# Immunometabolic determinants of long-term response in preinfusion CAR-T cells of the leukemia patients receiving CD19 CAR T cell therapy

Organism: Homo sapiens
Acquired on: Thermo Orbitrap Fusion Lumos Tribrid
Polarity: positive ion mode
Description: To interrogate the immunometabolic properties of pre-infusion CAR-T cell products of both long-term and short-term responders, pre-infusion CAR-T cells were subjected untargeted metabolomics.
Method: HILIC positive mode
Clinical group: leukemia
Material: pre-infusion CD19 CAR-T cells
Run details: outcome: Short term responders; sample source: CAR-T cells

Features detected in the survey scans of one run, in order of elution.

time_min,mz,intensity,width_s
4.49,229.020,9.3e4,16
4.49,479.297,9.1e4,33
4.50,603.535,2.6e5,5
4.50,202.000,1.1e5,3
4.50,180.982,9.9e4,17
4.50,788.544,9.1e4,3
4.50,394.153,8.8e4,5
4.51,83.060,8.0e5,7
4.51,131.163,5.6e5,3
4.51,742.537,5.2e5,5
4.51,237.113,8.6e4,12
4.52,142.159,6.4e5,13
4.52,114.066,3.0e5,21
4.52,200.201,3.0e5,18
4.52,601.519,9.3e4,5
4.53,718.537,6.7e5,5
4.53,716.522,3.7e5,5
4.53,202.208,1.7e5,11
4.53,577.519,1.5e5,5
4.53,388.254,1.0e5,43
4.53,100.112,9.4e4,30
4.54,268.104,4.6e5,21
4.54,154.977,2.3e5,70
4.54,274.274,1.8e5,12
4.54,184.206,1.8e5,12
4.54,153.139,1.0e5,14
4.54,575.503,8.9e4,6
4.56,118.086,7.1e5,6
4.56,81.045,3.5e5,20
4.56,200.237,3.3e5,11
4.56,371.101,8.8e4,27
4.56,178.986,2.3e5,21
4.56,690.506,1.7e5,4
4.56,157.170,1.5e5,11
4.56,369.348,1.1e5,11
4.56,684.203,9.9e4,83
4.56,533.342,8.4e4,11
4.57,113.107,6.7e5,3
4.57,114.102,2.2e5,74
4.57,230.248,1.5e5,11
4.58,131.162,8.7e5,13
4.58,690.471,1.2e5,3
4.58,432.280,9.2e4,23
4.59,125.107,7.2e5,6
4.59,224.176,1.6e5,15
4.59,130.161,1.2e5,6
4.60,678.470,3.0e5,4
4.61,83.060,7.2e5,5
4.61,676.454,1.6e5,4
4.63,664.455,1.4e5,6
4.63,674.438,8.8e4,3
4.64,118.086,8.3e5,6
4.64,277.191,3.1e5,12
4.64,239.129,2.6e5,5
4.64,559.949,9.5e4,14
4.64,636.423,4.2e5,3
4.65,113.107,7.5e5,5
4.65,156.149,1.6e5,5
4.66,159.028,2.3e5,10
4.66,634.408,8.3e4,3
4.67,147.113,3.9e5,25
4.67,306.005,1.3e5,9
4.69,218.211,5.0e5,23
4.69,178.285,2.8e5,3
4.69,622.408,2.2e5,5
4.69,138.043,1.2e5,12
4.69,620.393,1.1e5,3
4.70,195.099,2.1e5,9
4.70,223.098,1.4e5,4
4.71,428.374,1.2e5,3
4.72,706.590,5.4e5,5
4.72,785.653,1.9e5,4
4.72,189.123,1.3e5,38
4.72,426.358,1.2e5,3
4.72,608.392,1.1e5,5
4.72,138.049,4.6e5,11
4.72,115.086,4.5e5,5
4.72,594.377,4.3e5,4
4.72,343.296,2.0e5,4
4.72,240.232,1.4e5,5
4.72,677.555,1.4e5,6
4.72,210.100,9.1e4,27
4.72,757.621,8.3e4,4
4.73,83.060,7.0e5,7
4.73,731.606,2.9e5,4
4.73,115.123,2.2e5,4
4.73,729.590,2.1e5,3
4.73,175.108,8.7e4,10
4.74,400.342,4.6e5,3
4.74,717.590,1.6e5,4
4.75,701.559,9.1e5,4
4.75,184.073,7.0e5,5
4.75,78.175,4.9e5,4
4.75,725.557,4.1e5,4
4.75,580.361,3.3e5,4
4.75,78.176,2.6e5,4
4.75,761.628,2.1e5,4
4.75,78.286,1.8e5,4
4.75,371.265,1.3e5,4
4.75,78.288,9.4e4,4
